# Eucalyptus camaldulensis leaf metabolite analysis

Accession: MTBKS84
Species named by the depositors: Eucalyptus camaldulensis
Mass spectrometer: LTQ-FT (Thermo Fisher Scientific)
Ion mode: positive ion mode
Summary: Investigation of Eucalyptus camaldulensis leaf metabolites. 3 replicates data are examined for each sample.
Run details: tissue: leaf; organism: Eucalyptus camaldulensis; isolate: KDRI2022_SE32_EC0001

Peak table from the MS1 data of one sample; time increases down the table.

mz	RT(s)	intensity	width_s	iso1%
370.176	1587	1.2e4	16	-
509.222	1587	1.2e4	8	-
834.397	1589	5.9e4	10	34
369.152	1589	4.5e4	13	13
364.197	1589	4.2e4	10	-
828.424	1589	4.0e4	12	-
721.290	1589	3.9e4	12	-
487.209	1589	3.6e4	8	-
329.160	1589	3.1e4	8	-
370.161	1589	2.4e4	12	-
353.136	1589	2.2e4	12	-
425.175	1589	2.0e4	14	-
309.191	1589	1.9e4	8	-
232.617	1589	1.8e4	14	-
353.141	1589	1.7e4	13	-
601.243	1589	1.7e4	10	-
347.162	1589	1.7e4	11	-
491.213	1589	1.6e4	10	-
715.315	1589	1.4e4	10	-
705.282	1589	1.3e4	8	-
1257.298	1589	1.3e4	8	110
243.607	1589	1.2e4	8	-
657.288	1591	2.7e4	8	84
660.276	1591	2.5e4	8	-
951.420	1591	2.1e4	10	-
833.362	1591	2.0e4	10	-
482.244	1591	2.0e4	14	-
833.334	1591	1.9e4	10	70
839.306	1591	1.4e4	10	-
487.199	1593	4.8e4	12	21
484.207	1593	4.5e4	14	42
795.400	1593	3.2e4	10	-
716.320	1593	3.2e4	12	-
331.173	1593	2.8e4	10	-
951.382	1593	2.6e4	10	36
889.402	1593	1.6e4	8	-
243.603	1593	1.4e4	10	-
243.608	1593	1.1e4	8	-
293.120	1595	2.7e4	14	-
487.209	1595	2.4e4	8	-
435.220	1595	1.8e4	10	-
549.186	1595	1.7e4	18	-
452.211	1595	1.6e4	19	-
411.162	1595	1.4e4	11	-
361.147	1595	1.3e4	12	-
431.152	1599	2.0e4	10	-
507.113	1599	1.6e4	10	-
491.336	1599	1.1e4	49	-
452.213	1601	6.8e4	11	-
435.186	1601	2.5e4	13	-
406.207	1601	1.9e4	11	-
457.154	1601	1.5e4	9	-
411.163	1602	2.2e4	9	-
431.153	1602	2.1e4	7	-
585.179	1602	2.0e4	9	-
441.233	1602	2.0e4	13	-
379.039	1602	1.8e4	16	-
563.198	1602	1.1e4	15	-
271.188	1604	2.3e4	12	-
857.226	1605	2.3e4	7	54
857.194	1605	1.8e4	8	60
857.244	1607	4.4e4	10	99
487.145	1607	3.0e4	8	-
555.169	1607	1.1e4	10	-
435.220	1609	1.6e4	7	-
542.151	1609	1.5e4	10	-
455.152	1609	1.4e4	5	-
309.191	1611	6.3e4	19	15
482.260	1612	6.3e4	13	25
549.158	1612	2.0e4	9	-
450.197	1612	1.4e4	8	-
527.177	1612	1.4e4	6	-
326.210	1612	1.1e4	11	-
326.217	1614	5.3e4	18	8
331.165	1614	2.2e4	14	-
409.111	1614	1.8e4	5	35
387.129	1614	1.7e4	5	-
544.203	1614	1.6e4	9	-
309.184	1614	1.6e4	16	-
617.375	1614	1.4e4	11	-
565.346	1614	1.4e4	18	-
639.357	1614	1.3e4	9	-
393.143	1614	1.2e4	21	-
326.218	1615	3.7e4	10	12
409.111	1618	2.5e4	13	26
512.271	1618	1.5e4	15	-
404.155	1618	1.3e4	9	-
526.229	1618	1.3e4	11	-
457.205	1620	4.5e4	10	22
501.195	1620	2.4e4	13	-
420.187	1620	2.1e4	8	-
496.239	1620	1.9e4	12	23
452.250	1620	1.7e4	8	-
534.255	1622	2.1e4	10	-
311.995	1622	1.6e4	12	-
308.001	1623	5.0e4	37	-
379.039	1623	2.1e4	10	-
487.181	1623	1.9e4	5	-
556.237	1623	1.5e4	10	-
380.032	1625	5.0e4	41	-
463.179	1625	4.4e4	61	-
458.224	1625	3.6e4	35	28
377.042	1625	3.1e4	32	-
404.155	1625	2.3e4	8	22
522.200	1625	1.2e4	8	-
505.192	1627	4.3e4	10	22
439.157	1627	2.6e4	7	36
441.103	1627	1.8e4	10	-
471.184	1627	1.5e4	12	-
426.197	1627	1.5e4	8	-
435.220	1628	4.3e4	21	-
439.158	1630	5.0e4	8	19
434.202	1630	4.2e4	12	19
345.116	1630	1.9e4	10	-
487.199	1632	1.1e4	13	-
482.260	1633	4.1e4	17	24
470.166	1633	3.1e4	7	37
407.155	1633	2.2e4	12	-
429.137	1633	1.5e4	10	-
453.139	1635	3.4e4	10	-
475.121	1635	3.1e4	10	-
479.249	1635	2.7e4	8	-
496.276	1635	2.4e4	12	-
501.231	1635	2.4e4	7	-
565.155	1635	2.4e4	7	-
515.210	1635	1.4e4	12	-
510.255	1635	1.1e4	10	-
421.207	1638	2.1e4	8	-
579.205	1642	3.8e4	15	-
667.185	1643	1.8e4	10	-
645.203	1643	1.8e4	12	-
574.250	1643	1.7e4	13	-
662.230	1645	1.6e4	10	-
481.228	1645	1.2e4	10	-
558.255	1647	4.3e4	10	33
452.213	1647	2.0e4	13	-
331.173	1647	1.9e4	7	-
503.210	1647	1.4e4	8	-
457.168	1647	1.3e4	8	-
469.354	1647	1.3e4	7	-
346.132	1650	1.7e4	10	-
309.191	1650	1.5e4	8	-
518.224	1652	5.7e4	10	22
523.179	1652	5.5e4	9	28
331.173	1652	1.9e4	5	-
501.198	1652	1.8e4	10	-
510.234	1652	1.2e4	7	-
380.032	1653	5.5e4	22	17
457.169	1653	3.5e4	12	-
512.271	1653	1.6e4	7	-
455.153	1653	1.2e4	11	-
625.276	1653	1.2e4	59	-
372.677	1657	1.8e4	8	-
496.239	1659	4.4e4	13	23
417.144	1659	1.6e4	17	-
389.217	1659	1.2e4	10	-
355.094	1661	2.4e4	13	-
352.164	1661	1.8e4	14	-
374.211	1661	1.1e4	14	-
684.317	1663	6.2e4	14	59
850.393	1663	4.9e4	10	81
684.337	1663	4.4e4	10	62
525.124	1663	4.3e4	14	-
489.234	1663	4.1e4	19	-
850.423	1663	4.0e4	10	76
506.260	1663	3.9e4	10	-
518.238	1663	3.3e4	14	18
365.085	1663	3.2e4	13	-
343.173	1663	2.6e4	12	-
485.200	1663	2.3e4	12	-
350.218	1663	2.2e4	12	-
502.198	1663	2.1e4	21	-
709.339	1663	2.0e4	16	-
676.360	1663	1.9e4	12	109
518.250	1663	1.8e4	12	45
843.456	1663	1.8e4	23	-
510.268	1663	1.8e4	12	-
682.402	1663	1.6e4	12	-
342.166	1663	1.6e4	10	-
693.219	1663	1.4e4	17	-
333.188	1663	1.3e4	14	-
342.174	1663	1.3e4	12	-
591.267	1663	1.3e4	9	-
511.215	1663	1.1e4	17	-
687.357	1666	3.3e4	12	-
749.328	1666	3.2e4	16	42
396.200	1666	2.8e4	14	-
374.208	1666	2.7e4	12	-
371.167	1666	1.6e4	12	-
458.170	1666	1.5e4	23	-
333.183	1666	1.4e4	14	-
423.160	1666	1.3e4	17	-
463.149	1666	1.3e4	16	-
856.255	1669	3.6e4	11	47
839.229	1669	3.1e4	9	42
861.242	1669	3.0e4	15	-
379.039	1669	2.5e4	52	-
355.173	1669	2.2e4	16	-
326.181	1669	2.2e4	12	-
373.180	1669	2.1e4	10	-
247.613	1669	1.5e4	21	-
491.336	1669	1.3e4	14	-
308.001	1671	6.0e4	14	-
380.032	1671	5.4e4	14	-
856.286	1671	3.1e4	15	-
447.148	1671	2.9e4	11	-
387.129	1671	2.8e4	11	-
861.210	1671	2.4e4	9	44
331.136	1671	2.3e4	9	-
839.261	1671	2.1e4	15	63
397.147	1671	2.0e4	9	-
457.205	1671	1.5e4	8	-
477.231	1671	1.1e4	36	-
375.165	1673	1.7e4	17	-
483.187	1675	2.7e4	11	-
439.156	1675	2.3e4	10	-
523.160	1675	2.2e4	10	41
501.180	1675	2.1e4	13	-
518.205	1675	2.0e4	10	20
585.149	1675	1.7e4	10	-
501.190	1675	1.6e4	16	-
1001.387	1675	1.4e4	8	-
615.190	1677	1.8e4	7	-
449.200	1678	5.9e4	13	23
444.244	1678	2.0e4	11	-
271.188	1678	1.7e4	11	-
610.235	1678	1.7e4	9	-
503.217	1678	1.2e4	7	-
396.098	1678	1.1e4	7	-
401.254	1680	2.6e4	9	-
811.265	1680	2.1e4	9	-
434.189	1680	1.7e4	9	-
439.144	1680	1.3e4	9	-
392.086	1682	2.0e4	6	-
593.221	1682	1.5e4	8	-
395.084	1684	5.3e4	11	11
380.032	1684	5.1e4	8	19
390.129	1684	4.2e4	11	-
373.104	1684	4.0e4	11	18
783.167	1684	3.0e4	11	-
390.136	1684	2.9e4	11	-
457.066	1684	2.6e4	9	-
373.118	1684	2.3e4	8	-
494.169	1684	1.9e4	8	-
745.220	1684	1.8e4	8	-
355.103	1684	1.8e4	11	-
767.162	1684	1.8e4	10	-
417.077	1684	1.4e4	11	-
578.140	1684	1.4e4	6	-
236.184	1684	1.3e4	21	-
497.164	1684	1.2e4	14	-
762.246	1686	3.0e4	10	-
981.388	1686	1.6e4	8	-
609.118	1686	1.5e4	10	40
499.125	1686	1.5e4	9	-
604.163	1686	1.4e4	11	-
407.145	1686	1.3e4	12	-
767.187	1686	1.2e4	10	-
467.083	1686	1.2e4	12	-
247.060	1686	1.2e4	11	-
308.001	1690	3.4e4	20	-
421.149	1691	6.4e4	7	-
675.120	1691	2.1e4	14	-
1257.402	1691	1.3e4	7	-
380.032	1693	4.7e4	13	-
463.215	1693	2.1e4	9	-
487.215	1693	1.9e4	23	-
371.168	1693	1.3e4	6	-
436.218	1693	1.3e4	11	-
595.236	1693	1.2e4	9	-
482.260	1693	1.2e4	17	-
385.184	1694	3.4e4	11	-
590.281	1694	1.2e4	14	-
419.192	1694	1.1e4	11	-
424.197	1696	2.4e4	11	-
527.174	1696	1.4e4	12	-
441.173	1696	1.3e4	8	-
377.042	1697	3.2e4	12	-
563.202	1697	2.8e4	17	-
365.157	1697	2.2e4	11	-
558.234	1697	1.5e4	11	40
281.605	1697	1.2e4	11	-
457.204	1699	1.7e4	8	-
323.109	1699	1.6e4	5	-
271.188	1700	2.1e4	30	-
431.153	1700	1.7e4	11	-
538.250	1700	1.6e4	9	-
435.223	1700	1.6e4	11	-
505.192	1700	1.4e4	14	-
543.205	1700	1.3e4	9	-
331.136	1700	1.2e4	9	-
563.220	1700	1.2e4	14	30
326.181	1702	3.2e4	6	-
371.168	1702	2.6e4	11	-
408.223	1702	1.1e4	11	-
413.178	1704	1.8e4	6	-
323.110	1705	5.6e4	10	16
331.137	1707	3.3e4	11	17
318.155	1707	2.4e4	11	-
323.103	1707	1.2e4	11	-
469.354	1710	2.1e4	22	-
355.173	1712	1.5e4	8	-
308.001	1713	6.3e4	34	-
497.163	1713	4.5e4	10	19
492.208	1713	4.4e4	8	-
810.373	1713	3.2e4	310	91
610.260	1713	2.6e4	541	-
311.995	1713	1.8e4	10	-
380.022	1713	1.7e4	108	-
568.145	1713	1.6e4	10	-
448.218	1713	1.4e4	10	-
375.165	1713	1.3e4	10	-
397.147	1713	1.2e4	21	-
309.991	1713	1.2e4	223	-
475.182	1713	1.2e4	8	-
821.909	1713	1.2e4	29	-
380.032	1715	5.9e4	13	22
615.227	1717	6.3e4	12	31
610.272	1717	5.8e4	12	32
335.110	1717	3.5e4	10	18
330.155	1717	1.8e4	10	-
615.201	1717	1.2e4	9	-
553.262	1717	1.2e4	38	67
615.216	1717	1.1e4	9	-
304.641	1717	1.1e4	22	-
364.196	1718	2.2e4	9	-
593.245	1718	1.2e4	10	-
355.173	1720	5.6e4	9	15
357.116	1720	1.2e4	9	-
364.197	1722	4.9e4	11	-
369.152	1722	3.3e4	13	-
485.202	1722	3.1e4	10	26
471.220	1722	2.9e4	8	-
329.160	1722	1.7e4	11	-
431.152	1722	1.4e4	7	-
507.184	1722	1.3e4	10	-
311.995	1722	1.3e4	19	-
432.187	1725	2.2e4	9	-
271.188	1725	1.8e4	24	-
355.164	1725	1.6e4	35	-
431.153	1727	6.4e4	10	16
380.032	1727	5.7e4	18	-
235.178	1727	5.1e4	68	-
426.197	1727	2.9e4	10	-
437.142	1727	2.0e4	14	-
593.221	1727	1.6e4	9	-
607.266	1729	1.1e4	55	-
712.303	1729	1.1e4	10	-
671.208	1731	4.2e4	9	-
671.189	1731	4.0e4	12	27
688.214	1731	2.9e4	12	19
688.234	1731	2.9e4	9	-
693.169	1731	1.8e4	11	25
416.626	1731	1.6e4	9	-
455.249	1731	1.3e4	11	-
335.601	1731	1.2e4	9	-
335.609	1731	1.2e4	13	-
559.202	1734	1.3e4	21	-
387.126	1736	2.4e4	9	-
480.244	1740	4.7e4	10	15
512.271	1740	2.8e4	10	-
455.139	1740	1.4e4	10	32
455.153	1741	6.8e4	10	28
485.200	1741	5.3e4	10	20
433.171	1741	3.8e4	12	-
482.260	1741	3.2e4	9	20
565.226	1741	2.5e4	15	-
487.215	1741	2.3e4	12	18
445.207	1741	1.7e4	10	-
450.183	1741	1.6e4	10	-
302.160	1741	1.2e4	6	-
348.171	1743	6.2e4	12	-
560.270	1743	2.5e4	14	40
587.293	1743	1.7e4	6	-
495.244	1743	1.1e4	7	-
355.174	1744	4.5e4	6	-
342.204	1744	3.3e4	6	-
325.186	1744	1.6e4	6	-
347.159	1746	6.8e4	13	10
350.217	1746	6.0e4	9	29
347.172	1746	4.4e4	7	-
581.341	1746	3.6e4	10	23
329.157	1746	2.6e4	12	-
342.209	1746	2.4e4	9	-
518.223	1746	1.3e4	8	-
348.163	1746	1.1e4	13	-
521.163	1747	2.8e4	13	-
350.209	1747	1.4e4	16	27
523.179	1747	1.1e4	9	-
516.208	1749	3.7e4	10	15
499.181	1749	2.0e4	9	-
578.245	1750	4.1e4	13	-
383.124	1750	3.0e4	10	23
333.191	1750	1.6e4	6	-
839.277	1750	1.3e4	15	68
597.145	1752	4.1e4	10	33
619.127	1752	2.5e4	12	-
404.154	1753	4.0e4	6	-
369.152	1753	2.0e4	7	-
457.204	1753	1.7e4	7	-
